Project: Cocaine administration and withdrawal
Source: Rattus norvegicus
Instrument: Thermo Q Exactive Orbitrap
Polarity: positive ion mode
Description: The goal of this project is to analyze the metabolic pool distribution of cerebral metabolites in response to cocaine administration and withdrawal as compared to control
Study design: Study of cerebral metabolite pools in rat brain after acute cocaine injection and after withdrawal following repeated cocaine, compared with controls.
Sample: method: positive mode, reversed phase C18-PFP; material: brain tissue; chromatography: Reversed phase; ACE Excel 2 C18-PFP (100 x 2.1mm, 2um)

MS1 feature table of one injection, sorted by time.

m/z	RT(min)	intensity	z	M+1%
809.8	3.06	3.8e4	-	-
600.2	3.06	3.4e4	-	-
459.3	3.06	3.3e4	-	-
881.7	3.06	3.3e4	-	-
781.5	3.06	3.1e4	-	-
735.8	3.07	8.2e4	-	-
578.4	3.07	5.7e4	-	-
777.5	3.07	5.7e4	-	-
931.3	3.07	4.4e4	-	-
854.5	3.07	3.9e4	-	-
999.6	3.07	3.9e4	-	-
636.3	3.07	3.9e4	-	-
776.1	3.07	3.6e4	-	-
797.5	3.07	3.6e4	-	-
727.3	3.07	3.2e4	-	-
746.8	3.07	3.1e4	-	-
868.0	3.07	2.9e4	-	-
92.5	3.07	2.7e4	-	-
802.0	3.08	6.8e4	1	76
877.5	3.08	6.7e4	-	-
684.1	3.08	4.4e4	-	-
172.2	3.08	4.3e4	-	-
957.2	3.08	4.2e4	-	-
796.6	3.08	3.3e4	-	-
893.5	3.08	3.1e4	-	-
774.3	3.08	1.0e5	1	58
702.3	3.08	9.5e4	-	-
763.4	3.08	7.2e4	-	-
816.8	3.08	6.9e4	-	-
802.3	3.08	6.4e4	1	81
878.1	3.08	6.3e4	-	-
750.1	3.08	6.1e4	-	-
711.1	3.08	4.3e4	-	-
790.4	3.08	4.1e4	-	-
554.0	3.08	4.0e4	-	-
638.7	3.08	4.0e4	-	-
801.2	3.08	3.8e4	-	-
614.0	3.08	3.7e4	-	-
644.4	3.08	2.9e4	-	-
947.7	3.08	2.6e4	-	-
774.7	3.09	1.1e5	-	-
161.1	3.09	7.7e4	-	-
378.2	3.09	6.7e4	1	21
855.5	3.09	5.9e4	-	-
585.6	3.09	5.4e4	-	-
738.0	3.09	5.2e4	-	-
826.4	3.09	4.3e4	-	-
817.3	3.09	4.3e4	-	-
615.1	3.09	4.3e4	-	-
661.4	3.09	4.2e4	-	-
686.5	3.09	4.1e4	-	-
766.4	3.09	3.7e4	-	-
664.9	3.09	2.8e4	-	-
171.0	3.10	1.1e5	-	-
652.1	3.10	1.1e5	-	-
156.1	3.10	9.2e4	-	-
659.0	3.10	7.1e4	-	-
155.1	3.10	6.1e4	-	-
827.0	3.10	5.0e4	-	-
796.2	3.10	4.8e4	-	-
621.7	3.10	4.4e4	-	-
846.7	3.10	4.4e4	-	-
853.5	3.10	4.2e4	-	-
855.1	3.10	1.1e5	1	37
138.2	3.10	1.1e5	-	-
824.3	3.10	9.7e4	1	30
629.1	3.10	9.6e4	-	-
993.2	3.10	7.9e4	1	41
976.9	3.10	7.1e4	-	-
784.9	3.10	6.3e4	-	-
773.3	3.10	5.8e4	1	76
780.1	3.10	5.1e4	-	-
742.4	3.10	4.8e4	-	-
846.1	3.10	4.0e4	-	-
992.2	3.10	3.9e4	-	-
833.5	3.10	3.9e4	-	-
827.4	3.10	3.9e4	-	-
619.1	3.10	3.8e4	-	-
875.8	3.10	3.5e4	-	-
711.7	3.10	3.4e4	-	-
277.1	3.10	3.4e4	-	-
683.0	3.10	3.2e4	-	-
637.6	3.10	3.2e4	-	-
744.6	3.10	3.2e4	-	-
882.6	3.10	3.0e4	-	-
941.5	3.10	2.7e4	-	-
900.5	3.10	2.7e4	-	-
666.1	3.10	2.6e4	-	-
649.8	3.11	1.1e5	-	-
684.3	3.11	1.0e5	1	30
692.5	3.11	1.0e5	-	-
348.2	3.11	7.4e4	-	-
759.7	3.11	7.4e4	-	-
701.7	3.11	7.4e4	-	-
267.2	3.11	7.3e4	1	31
695.4	3.11	6.5e4	-	-
783.2	3.11	5.5e4	1	73
968.5	3.11	5.3e4	1	84
906.6	3.11	4.8e4	-	-
691.7	3.11	4.8e4	-	-
